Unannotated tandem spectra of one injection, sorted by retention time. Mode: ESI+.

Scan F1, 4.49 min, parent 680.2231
103.052 4
119.098 4
131.093 4
141.067 3
236.122 4
259.933 3
272.168 3
329.129 3
337.103 50
338.104 12
352.226 3
365.133 100
366.138 27
367.135 5
424.261 3
430.727 4
432.242 3
478.154 3
580.835 3
583.109 3
659.351 3
677.392 5

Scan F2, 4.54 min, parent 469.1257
104.061 40
122.078 44
132.092 46
135.075 44
159.117 42
173.133 40
199.147 46
201.045 46
202.103 42
225.052 44
231.123 40
233.074 42
234.079 40
261.109 100
311.142 44
331.181 46
343.173 44
349.236 42
367.172 50
383.297 48
466.246 87
467.264 67

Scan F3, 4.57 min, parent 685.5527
115.034 7
124.078 9
129.069 7
175.025 7
240.230 100
241.233 11
242.231 9
261.105 7
293.234 7
323.169 9
343.293 66
344.293 19
345.187 7
355.135 7
365.275 17
366.129 7
375.216 7
378.218 7
381.240 7
450.245 8
669.328 10
683.327 9

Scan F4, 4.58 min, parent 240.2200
95.082 12
99.112 13
105.032 41
106.032 23
107.084 14
108.056 15
128.061 12
152.985 14
154.089 12
157.149 15
161.125 13
163.074 100
164.073 13
165.083 11
175.106 16
177.053 12
185.130 12
186.138 14
192.147 13
221.094 14
221.157 16
226.076 18

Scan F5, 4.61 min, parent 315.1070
105.032 48
106.039 6
111.075 6
147.044 5
149.058 100
150.062 25
153.081 6
156.139 6
159.112 6
172.112 6
177.087 22
178.097 5
208.062 5
228.098 6
237.153 5
238.060 5
245.075 5
245.226 7
291.165 6
313.164 11

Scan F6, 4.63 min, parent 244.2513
95.090 72
101.065 72
125.097 72
129.055 65
131.048 72
165.091 69
171.104 100
172.953 65
173.969 65
182.032 69
189.139 72
193.121 76
197.112 90
209.156 79
211.134 90
219.173 76
224.054 93
226.179 65
235.075 69

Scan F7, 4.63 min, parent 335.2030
106.036 41
108.045 22
126.925 22
127.111 22
137.132 20
149.058 100
150.061 64
211.094 23
235.124 22
235.151 21
243.126 26
279.232 41
281.043 27
291.151 21
295.086 23
303.194 22
314.997 26
315.117 21
320.191 23
332.314 21
333.159 23
333.201 73

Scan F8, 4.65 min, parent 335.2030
95.084 15
102.912 13
105.040 18
109.100 26
130.125 14
141.086 13
148.123 14
149.058 100
150.061 61
157.119 16
170.117 13
203.185 13
243.120 13
273.150 17
276.158 13
276.948 16
294.175 14
315.151 13
326.146 13
333.160 27
333.202 29
333.315 13

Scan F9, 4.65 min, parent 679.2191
105.070 3
194.134 3
195.102 3
222.189 3
227.126 3
229.117 3
231.105 3
254.151 3
283.086 3
323.834 3
335.181 4
335.214 11
336.184 6
337.102 56
337.211 5
338.102 17
347.155 3
363.197 3
365.133 100
366.139 13
419.251 3
660.404 3

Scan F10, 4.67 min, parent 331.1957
105.031 22
121.063 4
123.108 4
125.094 8
126.097 4
135.075 4
143.071 4
149.058 100
150.062 15
151.059 3
151.107 3
167.097 4
171.101 15
176.996 5
189.110 10
197.051 4
225.112 3
273.117 4
276.198 3
279.191 13
315.220 4
320.174 4

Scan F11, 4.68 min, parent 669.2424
119.083 100
145.100 69
181.084 60
186.097 53
191.143 64
225.019 53
269.149 53
308.685 71
311.110 60
354.089 80
355.240 53
376.211 69
424.273 62
484.093 60
506.570 58
507.345 71
512.278 53
634.363 62
667.252 91
667.306 64
667.352 67
667.397 60

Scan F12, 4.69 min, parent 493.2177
119.086 66
125.093 74
155.105 60
183.099 69
183.128 60
245.075 66
253.148 69
255.167 69
283.160 60
304.091 66
319.118 74
321.039 71
328.124 63
335.175 63
377.195 60
432.267 71
456.311 83
461.323 60
475.206 83
477.280 100
491.259 74
491.297 86

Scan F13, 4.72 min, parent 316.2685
95.082 5
105.032 45
123.077 7
127.073 9
133.065 5
139.071 6
145.110 5
149.058 100
150.063 18
151.058 5
155.112 7
177.089 7
178.087 8
179.104 5
183.101 5
237.168 5
247.064 5
265.110 6
265.207 7
298.274 5
298.927 5
314.160 7

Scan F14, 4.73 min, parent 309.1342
102.044 38
107.047 61
119.047 33
124.050 31
131.047 32
137.058 73
141.066 86
147.044 32
157.100 38
161.056 72
162.063 89
178.074 46
185.092 33
201.084 33
219.075 50
229.083 45
235.070 100
249.129 31
255.098 90
267.096 47
277.119 67
291.195 32

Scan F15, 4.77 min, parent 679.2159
105.072 4
127.077 4
160.991 4
163.076 6
194.106 4
207.143 4
227.128 4
253.059 4
305.219 4
335.220 11
337.104 68
338.107 8
339.117 4
361.246 3
365.134 100
366.137 26
367.141 4
378.861 3
514.305 4
556.008 4
596.187 4
675.375 4

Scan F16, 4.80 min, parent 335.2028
123.082 22
124.120 22
143.089 25
149.057 100
150.061 81
150.141 22
151.066 35
180.985 21
201.152 22
211.134 20
228.771 20
233.994 21
237.221 21
239.107 21
242.080 21
250.158 23
277.107 24
282.157 25
316.191 41
317.204 33
327.177 22
333.203 74

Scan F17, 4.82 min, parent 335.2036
97.064 16
105.032 27
106.034 39
148.807 16
149.059 100
150.061 97
165.019 16
165.134 16
171.123 16
187.151 17
207.138 20
242.863 18
243.052 17
256.111 16
273.100 18
275.131 16
277.163 17
279.196 15
280.233 24
284.144 16
333.165 52
333.199 37

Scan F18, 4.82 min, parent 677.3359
105.032 7
106.035 4
137.060 4
147.121 4
163.066 3
183.099 4
207.149 5
243.154 4
335.217 22
336.221 5
336.722 4
337.102 52
338.102 11
339.101 4
365.133 100
366.140 14
366.213 4
367.134 6
419.177 4
480.953 4
482.799 4
675.366 5

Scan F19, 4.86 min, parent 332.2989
105.031 24
106.035 6
125.093 4
149.058 100
150.059 10
151.078 4
173.114 4
196.142 4
203.151 4
203.173 4
220.107 5
228.116 4
229.108 4
249.112 4
251.105 4
256.098 4
270.280 5
295.197 4
297.217 4
300.214 4
321.677 5
330.241 4

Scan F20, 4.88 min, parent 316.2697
105.031 23
106.036 4
109.099 4
123.117 5
125.057 4
149.030 4
149.058 100
150.062 14
151.068 4
159.119 4
171.133 4
177.088 11
178.094 6
184.130 5
197.045 4
225.162 4
240.089 5
261.188 4
270.279 4
279.191 5
280.262 8
283.183 4

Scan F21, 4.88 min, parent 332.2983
98.987 5
105.032 27
106.035 4
107.080 4
107.963 4
137.097 4
143.164 4
149.058 100
150.059 16
151.110 4
167.138 4
191.110 4
209.047 4
220.134 4
221.067 4
223.097 4
228.131 4
234.238 4
235.048 4
249.058 4
277.037 4
295.192 4

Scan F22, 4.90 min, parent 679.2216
116.084 4
135.075 3
145.102 3
181.020 3
200.116 3
209.145 4
246.155 3
249.143 3
261.107 5
335.211 11
337.102 53
338.108 13
339.101 4
365.133 100
366.137 24
395.233 3
439.198 3
499.933 4
584.646 3
617.130 4
632.751 3
677.334 4

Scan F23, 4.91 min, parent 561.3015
125.095 20
157.082 20
213.111 43
227.126 66
245.133 34
249.107 20
261.108 31
355.205 42
356.213 30
365.127 18
369.223 38
373.220 78
374.224 35
385.221 19
387.238 49
401.216 41
415.231 23
525.301 64
526.305 24
543.314 100
544.315 36
559.320 23

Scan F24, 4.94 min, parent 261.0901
129.073 66
139.074 94
142.072 63
146.103 63
160.107 69
161.059 100
163.109 72
196.114 63
236.110 81
243.154 66
259.098 69
259.158 59
259.277 63

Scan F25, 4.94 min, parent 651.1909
95.049 3
240.104 3
249.162 3
269.178 3
307.092 18
308.091 4
337.103 100
337.682 4
338.107 27
339.111 4
365.133 12
366.130 4
428.037 3
437.195 3
438.198 4
499.183 3
505.171 3
513.228 3
601.622 3
631.092 3
648.396 4
649.356 7

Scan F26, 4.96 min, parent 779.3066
119.084 9
122.078 16
159.991 8
184.070 11
201.087 9
209.113 14
228.119 9
237.159 9
254.132 9
337.099 11
365.131 13
368.232 8
437.191 100
438.188 46
439.198 9
439.927 10
529.415 9
558.336 9
612.649 10
619.033 9
686.014 12
777.442 13

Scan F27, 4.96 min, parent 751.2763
148.092 8
157.095 12
163.109 8
195.119 8
249.077 8
337.100 8
338.263 8
373.211 8
429.247 9
433.227 11
437.192 100
438.189 25
439.190 8
515.221 8
543.302 8
557.829 8
575.386 8
613.276 9
674.311 9
690.369 8
731.426 8
735.454 9

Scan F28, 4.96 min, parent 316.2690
96.089 6
105.032 24
106.038 5
114.098 5
116.994 5
135.117 7
147.116 5
149.058 100
150.060 11
168.090 5
177.088 18
187.134 4
244.119 4
261.140 4
263.234 7
265.016 4
279.189 5
279.233 5
280.260 5
297.156 5
298.265 5
314.095 5

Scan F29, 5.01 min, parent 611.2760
105.035 57
105.070 62
109.061 93
109.104 62
125.093 100
137.097 69
147.114 57
153.084 74
197.081 55
198.068 52
211.081 62
213.117 55
216.138 52
239.184 57
371.213 55
426.114 52
440.182 57
452.268 52
474.401 55
559.367 67
588.778 55
609.323 86

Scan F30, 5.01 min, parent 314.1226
105.032 18
114.096 3
127.036 3
149.057 100
150.061 11
177.090 16
178.093 4
197.073 3
206.040 4
214.056 3
227.053 5
263.233 4
269.116 4
270.266 4
271.090 4
278.220 4
279.220 3
284.905 4
286.128 4
289.085 6
294.209 4
302.125 4

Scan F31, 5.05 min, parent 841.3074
103.056 62
107.080 51
119.082 55
121.065 49
129.062 49
143.082 85
149.091 49
205.116 51
207.006 49
225.123 49
227.130 72
243.173 51
259.130 68
264.078 49
279.172 100
335.158 57
350.069 53
468.934 57
511.302 49
541.224 98
543.308 62
838.393 64

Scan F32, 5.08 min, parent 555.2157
97.068 51
97.105 49
117.067 47
119.085 51
125.096 73
131.084 86
163.046 49
164.078 61
173.131 45
227.127 100
240.129 49
245.141 92
267.150 80
294.209 53
369.191 71
400.197 49
497.177 47
521.000 47
522.345 65
528.519 47
546.239 49
553.320 67

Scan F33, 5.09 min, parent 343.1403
105.032 54
106.032 4
129.057 4
132.879 5
155.031 5
157.015 4
163.072 100
164.076 24
165.080 5
211.056 4
229.148 4
241.063 4
248.087 5
273.183 4
281.176 4
297.091 4
305.240 4
311.216 4
327.159 4
334.144 4
341.189 5
341.284 4

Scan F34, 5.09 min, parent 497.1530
107.082 37
119.089 41
152.993 37
171.099 41
183.131 44
185.118 49
195.083 46
198.135 51
210.150 47
211.105 37
221.147 41
224.060 39
253.141 42
261.104 100
275.203 42
277.065 63
341.085 39
343.258 39
349.240 41
460.261 66
471.120 41
495.252 42

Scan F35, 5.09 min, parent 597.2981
93.067 17
119.009 22
136.121 19
144.089 18
161.064 19
180.090 20
183.128 17
225.106 17
259.037 18
268.191 20
309.195 19
357.075 17
370.234 21
417.236 17
427.231 17
434.254 17
443.676 23
449.714 17
478.219 19
491.201 22
582.283 17
595.342 100

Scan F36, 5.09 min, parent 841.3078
105.069 72
119.086 81
123.077 72
131.085 67
145.071 64
171.120 81
193.105 67
221.128 100
301.093 83
313.841 86
332.126 69
365.145 78
416.118 64
437.209 64
481.215 69
483.744 64
500.345 67
541.242 81
550.327 86
601.260 94
655.864 81
701.146 64

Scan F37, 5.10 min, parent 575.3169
97.100 8
125.095 14
153.089 8
227.125 59
245.137 21
261.108 9
293.208 7
337.101 33
365.134 19
369.225 31
370.224 9
387.235 100
388.240 20
397.217 11
399.231 20
415.231 45
416.235 9
539.317 47
540.318 15
557.330 70
558.335 12
559.335 11

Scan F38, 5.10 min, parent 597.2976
116.073 21
125.061 22
167.107 28
223.168 28
227.124 33
269.097 24
277.153 24
283.160 22
283.260 25
312.177 25
313.267 22
335.188 22
356.178 22
365.138 34
368.158 24
383.203 22
460.261 22
496.313 23
545.375 26
559.330 25
566.725 24
595.346 100

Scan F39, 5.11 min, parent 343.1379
105.032 21
106.032 5
133.086 3
139.109 2
156.107 3
157.020 3
163.073 100
164.078 10
165.078 3
171.104 3
210.138 3
233.031 3
240.230 2
251.200 3
260.078 3
265.227 3
269.208 3
278.223 3
320.128 3
324.178 3
341.272 3
343.133 3

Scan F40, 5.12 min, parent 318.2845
105.030 10
129.120 8
149.059 19
150.059 9
151.060 12
151.117 8
171.102 8
177.087 15
179.099 8
199.067 13
235.246 7
254.250 7
256.095 8
264.262 9
266.144 9
270.989 8
275.108 8
277.200 8
282.275 31
283.284 12
300.289 53
316.319 100

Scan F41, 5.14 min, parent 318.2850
97.098 6
105.032 20
106.034 5
106.086 12
149.059 13
150.058 14
177.089 17
181.118 6
205.190 7
237.067 6
252.275 5
253.267 6
254.281 5
279.232 5
282.275 36
282.344 5
283.281 10
284.188 6
290.239 6
300.289 19
309.181 6
316.318 100

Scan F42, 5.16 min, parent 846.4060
107.083 3
119.084 36
120.087 5
135.079 16
281.134 7
415.209 100
416.212 27
417.215 7
432.236 23
433.239 11
434.248 2
437.191 63
438.194 4

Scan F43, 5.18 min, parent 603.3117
97.102 5
107.082 3
125.095 13
135.079 3
153.089 7
227.125 57
228.129 12
245.135 11
365.132 9
379.205 5
397.220 43
398.226 15
415.229 100
416.233 26
417.237 6
549.306 8
550.309 3
567.312 31
568.319 12
585.324 33
586.324 17
587.336 3

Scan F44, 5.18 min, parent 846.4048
107.099 12
119.083 22
124.081 10
136.090 11
205.119 9
227.049 10
277.199 10
288.248 9
293.217 10
354.206 10
415.209 51
416.212 48
423.201 9
432.237 17
433.238 11
437.190 100
438.192 11
447.242 9
545.272 16
548.788 10
842.323 11
843.345 11

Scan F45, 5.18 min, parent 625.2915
106.081 7
125.095 16
185.081 7
193.116 7
211.095 7
227.124 29
283.151 12
310.226 12
333.217 7
335.213 8
337.102 100
337.233 17
338.107 35
339.112 8
416.230 10
425.248 7
437.207 14
515.171 7
523.685 8
569.318 7
570.303 7
623.311 8

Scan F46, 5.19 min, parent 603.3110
97.098 7
107.084 7
125.094 14
153.090 8
189.109 7
227.124 36
228.130 14
245.136 10
337.102 6
365.133 48
366.134 7
379.215 8
397.219 34
415.229 100
416.232 16
429.245 7
549.295 9
551.316 7
567.314 36
568.320 10
585.323 41
586.330 13

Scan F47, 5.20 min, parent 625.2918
107.082 9
110.103 12
126.097 10
171.117 10
179.112 10
181.020 10
225.123 11
270.240 10
296.166 10
310.122 9
310.171 9
335.215 9
337.102 100
337.217 16
337.894 10
338.106 37
367.005 10
452.328 14
466.367 9
484.242 11
507.268 10
531.210 9

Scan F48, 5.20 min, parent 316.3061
105.032 31
106.033 5
106.083 8
135.116 4
149.058 100
150.062 8
151.058 5
155.073 4
172.143 7
177.088 10
195.136 5
201.138 5
203.142 5
209.062 5
228.098 5
244.144 5
269.258 5
279.194 8
280.074 5
280.237 5
294.134 5
314.326 8

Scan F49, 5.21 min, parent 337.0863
123.115 10
150.095 9
151.095 18
195.121 9
222.142 6
235.130 8
250.032 9
253.021 9
259.181 9
263.159 9
266.900 11
267.066 8
275.197 15
301.169 8
318.163 9
318.206 9
319.184 7
319.217 7
320.195 12
335.181 12
335.219 100
335.280 8

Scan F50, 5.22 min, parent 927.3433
119.080 13
167.082 14
169.098 12
205.104 12
221.132 16
239.141 11
321.921 18
342.932 14
544.962 12
565.980 12
567.265 11
586.946 11
623.151 12
677.985 11
687.297 22
747.321 13
790.987 13
807.314 12
923.011 100
924.020 63
925.011 19
925.459 15

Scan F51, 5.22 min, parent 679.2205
125.097 3
163.074 3
163.112 4
227.128 3
335.214 5
337.102 57
338.102 12
338.235 3
340.108 5
341.184 4
353.683 3
363.203 3
365.133 100
366.135 29
367.142 4
370.219 3
397.215 3
454.237 4
519.295 4
624.335 4
676.385 3
677.375 4

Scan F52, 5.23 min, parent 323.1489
103.054 11
105.066 10
107.048 17
131.047 9
133.062 20
136.052 8
147.081 8
151.074 27
152.077 12
161.056 12
171.075 9
176.081 22
177.091 21
185.093 16
189.089 15
215.103 11
230.131 8
259.166 16
261.185 8
281.116 15
321.108 100
321.201 43

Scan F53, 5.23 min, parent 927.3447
117.066 14
131.083 21
143.088 10
221.132 11
247.931 14
305.195 15
453.950 15
566.968 10
567.250 22
627.267 15
656.962 11
678.992 11
687.293 14
748.317 10
786.362 10
789.977 11
791.997 12
923.010 100
923.469 11
924.013 39
924.481 10
925.024 13

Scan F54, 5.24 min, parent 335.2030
95.082 41
106.036 32
143.998 27
149.060 45
149.098 29
149.134 33
150.062 62
151.056 36
155.090 26
167.040 27
209.119 34
233.122 30
243.207 33
249.118 30
263.104 34
267.049 27
299.236 27
301.151 29
307.150 26
315.199 62
316.205 27
333.196 100

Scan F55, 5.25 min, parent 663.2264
106.073 10
107.045 9
195.119 12
236.134 10
270.115 10
321.107 100
322.109 49
330.173 11
347.159 10
348.186 11
349.114 10
351.145 12
365.132 76
366.134 36
367.222 10
369.198 10
383.227 11
447.276 10
475.267 11
585.844 12
629.350 13
661.432 17

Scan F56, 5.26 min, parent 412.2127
105.030 15
111.048 9
117.069 9
119.084 30
127.111 10
129.057 9
135.082 13
153.089 9
177.090 100
178.089 28
191.143 10
201.042 9
201.107 14
203.119 13
207.130 9
240.119 10
251.162 9
273.166 15
279.189 9
318.252 9
346.174 10
382.145 11

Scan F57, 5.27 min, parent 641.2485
95.080 23
119.059 25
119.081 26
129.048 26
133.097 24
149.054 25
170.107 24
207.057 23
245.071 26
273.179 32
275.153 25
307.111 23
313.098 27
320.194 24
337.101 100
359.218 39
418.181 25
449.250 27
501.126 27
507.259 25
571.467 28
595.270 28

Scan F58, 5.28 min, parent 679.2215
117.082 3
160.988 3
161.135 3
163.074 3
177.091 4
234.155 3
249.140 3
283.099 3
337.103 62
338.108 11
365.132 100
365.262 4
366.138 20
367.139 9
379.213 3
462.062 3
505.202 3
563.284 3
635.575 4
641.364 4
660.439 4
677.373 5

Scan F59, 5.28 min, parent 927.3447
107.082 9
127.926 11
131.084 9
140.112 9
145.102 9
165.124 9
187.110 10
205.101 18
221.132 10
224.155 9
248.912 10
299.924 13
357.962 10
359.939 11
433.941 9
507.228 14
547.951 10
790.990 25
922.000 15
923.015 100
924.016 67
925.018 16

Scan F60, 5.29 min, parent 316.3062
105.032 24
106.084 18
149.058 100
150.061 16
177.087 22
255.229 39
256.233 5
264.224 5

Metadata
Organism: Homo sapiens
Mass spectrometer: maXis
This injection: material: skin swab
Title: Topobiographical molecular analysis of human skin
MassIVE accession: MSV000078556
